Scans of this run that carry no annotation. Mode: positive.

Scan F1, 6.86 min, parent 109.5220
**high** 87.0044
**mid** 77.9992 96.0096
**low** 72.9376 86.0069 98.0139

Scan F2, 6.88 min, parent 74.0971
**high** 74.0970
**mid** 56.0502 57.0342
**low** 57.0705

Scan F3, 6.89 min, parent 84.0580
**high** 56.0502 84.0560
**low** 51.0048

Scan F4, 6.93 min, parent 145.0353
**high** 62.9297 121.9662 122.0193 145.0352
**mid** 78.9975 97.0079 103.9560
**low** 84.9601

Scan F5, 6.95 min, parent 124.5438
**high** 83.0608 84.0560 107.0605
**mid** 84.0448

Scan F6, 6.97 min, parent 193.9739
**high** 58.0658 135.0440
**mid** 107.0494
**low** 176.0701

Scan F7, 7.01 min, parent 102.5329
**high** 56.9655 79.0183
**mid** 70.0132 88.0236

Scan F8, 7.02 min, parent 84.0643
**high** 56.0502

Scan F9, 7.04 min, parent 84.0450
**high** 84.0448
**mid** 56.0502
**low** 53.9945

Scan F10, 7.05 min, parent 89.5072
**high** 72.0450 72.0813
**mid** 61.0292 70.0657

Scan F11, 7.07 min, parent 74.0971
**high** 74.0970
**mid** 56.0502 57.0341
**low** 57.0704

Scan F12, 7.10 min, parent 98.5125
**high** 56.9654
**mid** 57.0454
**low** 71.0704

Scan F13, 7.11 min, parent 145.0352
**high** 62.9297 121.9661 122.0193 145.0352
**mid** 78.9976 84.9602 97.0078 103.9559

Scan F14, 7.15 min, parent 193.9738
**high** 58.0658 135.0440
**mid** 107.0493

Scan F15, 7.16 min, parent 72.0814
**high** 55.0549 72.0813
**mid** 57.0580
**low** 55.0185

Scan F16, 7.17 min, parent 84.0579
**high** 56.0502 84.0559

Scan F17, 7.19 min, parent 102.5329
**high** 56.9655 79.0184 88.0234
**mid** 70.0133

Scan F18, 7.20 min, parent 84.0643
**high** 56.0502

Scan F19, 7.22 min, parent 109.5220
**high** 87.0044
**mid** 77.9992 96.0096
**low** 69.0454 72.9377

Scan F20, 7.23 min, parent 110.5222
**high** 87.0044 88.0046
**mid** 56.9655 69.0454 72.9378 77.9992 88.0235 96.0097 97.0098 99.0137
**low** 90.9478

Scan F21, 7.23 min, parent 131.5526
**high** 86.0968 122.0194
**mid** 99.0036

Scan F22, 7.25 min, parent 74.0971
**high** 74.0970
**mid** 56.0502 57.0342
**low** 57.0707 64.9310 70.0866 70.0907

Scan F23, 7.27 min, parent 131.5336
**high** 86.0968 122.0194
**mid** 99.0036

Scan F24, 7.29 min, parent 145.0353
**high** 62.9297 121.9662 122.0193 145.0349
**mid** 84.9602 97.0080 103.9557

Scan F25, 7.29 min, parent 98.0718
**high** 56.9655 98.0716

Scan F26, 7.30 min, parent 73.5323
**high** 56.0502 57.0342 71.7797
**mid** 51.9371 58.9261

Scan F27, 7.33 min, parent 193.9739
**high** 58.0658 135.0440
**mid** 107.0494

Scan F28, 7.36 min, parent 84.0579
**high** 56.0502 84.0560
**low** 67.0549 71.9363

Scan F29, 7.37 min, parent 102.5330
**high** 56.9655 79.0184
**mid** 70.0132 88.0235

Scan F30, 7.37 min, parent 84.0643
**high** 56.0502
**low** 53.0184

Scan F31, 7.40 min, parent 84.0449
**high** 84.0448
**mid** 56.0502

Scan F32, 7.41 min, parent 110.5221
**high** 87.0044 88.0046
**mid** 56.9655 69.0453 72.9376 77.9993 88.0234 96.0096 97.0099 99.0141
**low** 90.9482

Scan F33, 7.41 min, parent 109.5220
**high** 87.0044
**mid** 77.9992 96.0096
**low** 69.0453 72.9377

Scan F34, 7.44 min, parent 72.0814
**high** 55.0549 72.0813
**mid** 57.0580
**low** 55.0186

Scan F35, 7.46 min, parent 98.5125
**high** 56.9655
**mid** 57.0454 70.0659

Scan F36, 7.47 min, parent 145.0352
**high** 62.9297 121.9661 122.0192
**mid** 103.9559 145.0350

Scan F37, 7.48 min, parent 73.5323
**high** 56.0501 57.0341 71.7774
**mid** 56.0582

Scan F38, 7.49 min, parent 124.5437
**high** 83.0608 107.0604
**mid** 84.0449 84.0559

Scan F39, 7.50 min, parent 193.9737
**high** 58.0658 135.0440
**mid** 107.0493

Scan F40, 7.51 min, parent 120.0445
**high** 102.0917
**mid** 56.0502 74.0606 103.0544 120.0453

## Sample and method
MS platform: Q Exactive Plus
Study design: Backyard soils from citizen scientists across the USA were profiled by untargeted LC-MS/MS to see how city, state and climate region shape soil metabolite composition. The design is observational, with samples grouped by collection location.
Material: backyard soil
Setting: city: Wilmington
Method: C18 reverse phase, positive mode, Q Exactive Plus
Extract: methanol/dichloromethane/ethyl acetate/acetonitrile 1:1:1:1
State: NC
Title: Universtiy of Oklahoma USA soils 2019
MassIVE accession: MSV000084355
